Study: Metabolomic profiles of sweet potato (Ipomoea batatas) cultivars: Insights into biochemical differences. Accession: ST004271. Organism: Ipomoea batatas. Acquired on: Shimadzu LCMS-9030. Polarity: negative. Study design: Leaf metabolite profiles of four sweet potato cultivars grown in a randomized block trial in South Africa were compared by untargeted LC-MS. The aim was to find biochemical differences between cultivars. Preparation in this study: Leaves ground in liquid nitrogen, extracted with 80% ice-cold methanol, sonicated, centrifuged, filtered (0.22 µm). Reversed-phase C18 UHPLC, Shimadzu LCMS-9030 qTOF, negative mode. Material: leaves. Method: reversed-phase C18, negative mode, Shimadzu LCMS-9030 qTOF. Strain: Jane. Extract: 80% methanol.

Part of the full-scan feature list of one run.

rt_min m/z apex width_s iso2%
3.33 443.0582 2.1e3 10 -
3.33 708.3145 1.2e3 1 -
3.33 353.5396 1.3e3 3 -
3.33 442.0994 1.1e3 10 -
3.33 367.1038 1.4e3 7 -
3.33 413.0445 1.2e3 11 -
3.33 423.0825 1.1e3 7 -
3.34 353.2970 1.4e3 1 -
3.34 599.1994 3.4e3 8 -
3.34 611.1624 1.2e3 6 -
3.34 440.2183 1.1e3 2 -
3.35 879.1852 3.1e3 3 -
3.35 537.0614 1.3e3 5 -
3.35 417.0812 2.5e3 9 -
3.36 837.1492 1.1e3 7 -
3.36 449.0850 1.0e3 17 -
3.37 462.0741 1.4e3 9 -
3.37 492.1521 2.9e3 6 -
3.37 499.1101 1.0e3 7 -
3.38 665.1743 1.1e3 6 -
3.38 353.2793 1.0e3 1 -
3.38 537.1985 1.3e3 5 -
3.38 428.0920 1.2e3 6 -
3.39 439.2144 4.1e3 4 -
3.39 399.0957 3.9e3 6 -
3.39 511.1459 1.4e3 5 -
3.39 411.1283 1.3e3 4 -
3.40 695.1834 2.8e3 5 -
3.40 398.1100 1.6e3 7 -
3.40 511.1805 1.1e3 3 -
3.41 813.2474 1.8e3 5 -
3.41 431.2151 1.3e3 4 -
3.41 478.1574 2.9e3 4 -
3.41 409.0772 1.6e3 6 -
3.42 346.1147 1.8e3 4 -
3.42 300.1088 1.2e3 5 -
3.42 293.1241 1.1e3 8 -
3.42 357.1194 2.1e3 9 -
3.42 509.1310 1.1e3 6 -
3.42 353.2132 2.5e3 2 -
